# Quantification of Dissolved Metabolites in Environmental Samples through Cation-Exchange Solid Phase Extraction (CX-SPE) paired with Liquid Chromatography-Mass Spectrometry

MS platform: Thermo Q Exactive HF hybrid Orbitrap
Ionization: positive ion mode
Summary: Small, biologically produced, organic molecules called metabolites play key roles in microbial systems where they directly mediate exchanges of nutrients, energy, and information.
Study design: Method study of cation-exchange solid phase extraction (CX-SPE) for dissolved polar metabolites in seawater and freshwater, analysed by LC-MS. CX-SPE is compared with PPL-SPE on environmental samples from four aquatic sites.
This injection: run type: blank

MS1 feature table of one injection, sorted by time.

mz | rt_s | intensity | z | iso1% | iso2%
290.919 | 576 | 1.7e4 | - | - | -
235.913 | 576 | 1.7e4 | - | - | -
244.118 | 576 | 1.6e4 | - | - | -
412.390 | 577 | 1.1e5 | - | - | -
354.337 | 577 | 4.3e4 | - | - | -
192.102 | 577 | 2.3e4 | - | - | -
302.306 | 577 | 1.9e4 | - | - | -
185.129 | 577 | 1.9e4 | - | - | -
148.926 | 578 | 6.9e4 | - | - | -
115.051 | 579 | 5.9e4 | - | - | -
512.650 | 579 | 2.3e4 | - | - | -
93.034 | 579 | 2.1e4 | - | - | -
103.956 | 579 | 2.1e4 | - | - | -
102.055 | 579 | 2.1e4 | - | - | -
316.188 | 579 | 1.8e4 | - | - | -
134.071 | 579 | 1.7e4 | - | - | -
344.228 | 579 | 1.7e4 | - | - | -
151.050 | 580 | 1.7e4 | - | - | -
170.118 | 581 | 2.0e4 | - | - | -
158.118 | 581 | 1.6e4 | - | - | -
189.074 | 581 | 1.5e4 | - | - | -
379.592 | 582 | 2.2e4 | - | - | -
173.071 | 582 | 2.1e4 | - | - | -
261.121 | 582 | 1.9e4 | - | - | -
340.041 | 582 | 1.9e4 | - | - | -
165.066 | 583 | 6.9e4 | - | - | -
178.986 | 583 | 2.3e4 | - | - | -
136.076 | 583 | 2.0e4 | - | - | -
67.030 | 583 | 1.9e4 | - | - | -
397.974 | 583 | 1.7e4 | - | - | -
230.150 | 583 | 1.7e4 | - | - | -
540.231 | 583 | 1.7e4 | - | - | -
241.082 | 583 | 1.6e4 | - | - | -
157.170 | 583 | 1.5e4 | - | - | -
105.045 | 584 | 8.7e4 | - | - | -
340.123 | 584 | 6.3e4 | - | - | -
106.053 | 584 | 5.6e4 | - | - | -
340.620 | 584 | 3.8e4 | - | - | -
429.699 | 584 | 2.0e4 | - | - | -
498.147 | 584 | 2.0e4 | - | - | -
300.885 | 584 | 2.0e4 | - | - | -
561.082 | 584 | 1.9e4 | - | - | -
174.113 | 584 | 1.7e4 | - | - | -
82.049 | 584 | 1.7e4 | - | - | -
561.209 | 584 | 1.6e4 | - | - | -
164.107 | 584 | 1.6e4 | - | - | -
316.015 | 584 | 1.5e4 | - | - | -
94.053 | 584 | 1.5e4 | - | - | -
400.888 | 585 | 3.0e4 | - | - | -
403.594 | 585 | 2.5e4 | - | - | -
147.055 | 585 | 2.0e4 | - | - | -
222.113 | 585 | 1.8e4 | - | - | -
232.137 | 585 | 1.7e4 | - | - | -
238.108 | 585 | 1.7e4 | - | - | -
551.129 | 585 | 1.6e4 | - | - | -
468.150 | 585 | 1.6e4 | - | - | -
73.066 | 585 | 1.6e4 | - | - | -
213.094 | 586 | 1.3e5 | - | - | -
350.612 | 586 | 3.1e4 | - | - | -
95.050 | 586 | 2.8e4 | - | - | -
143.154 | 586 | 2.4e4 | - | - | -
159.113 | 586 | 2.1e4 | - | - | -
525.106 | 586 | 1.9e4 | - | - | -
336.147 | 586 | 1.9e4 | - | - | -
131.126 | 586 | 1.8e4 | - | - | -
580.687 | 586 | 1.8e4 | - | - | -
235.100 | 587 | 2.4e4 | - | - | -
722.509 | 587 | 1.8e4 | - | - | -
233.915 | 587 | 1.6e4 | - | - | -
496.221 | 587 | 1.5e4 | - | - | -
430.023 | 588 | 2.2e4 | - | - | -
64.017 | 589 | 1.1e5 | - | - | -
275.278 | 590 | 2.2e4 | - | - | -
198.124 | 591 | 1.5e5 | - | - | -
153.102 | 591 | 1.4e5 | - | - | -
143.082 | 591 | 1.4e5 | - | - | -
185.140 | 591 | 1.4e5 | - | - | -
153.077 | 591 | 1.3e5 | - | - | -
168.069 | 591 | 1.3e5 | - | - | -
108.056 | 591 | 1.3e5 | - | - | -
232.120 | 591 | 1.3e5 | - | - | -
96.045 | 591 | 1.2e5 | - | - | -
162.103 | 591 | 1.2e5 | - | - | -
123.056 | 591 | 1.2e5 | - | - | -
180.113 | 591 | 1.1e5 | - | - | -
160.108 | 591 | 1.1e5 | - | - | -
144.077 | 591 | 1.1e5 | - | - | -
176.093 | 591 | 1.1e5 | - | - | -
141.066 | 591 | 1.1e5 | - | - | -
134.071 | 591 | 1.0e5 | - | - | -
169.097 | 591 | 9.9e4 | - | - | -
96.056 | 591 | 9.8e4 | - | - | -
189.114 | 591 | 9.5e4 | - | - | -
155.082 | 591 | 9.1e4 | - | - | -
86.072 | 591 | 9.0e4 | - | - | -
180.109 | 591 | 8.9e4 | - | - | -
239.150 | 591 | 8.8e4 | - | - | -
194.129 | 591 | 8.6e4 | - | - | -
191.093 | 591 | 8.5e4 | - | - | -
137.107 | 591 | 8.4e4 | - | - | -
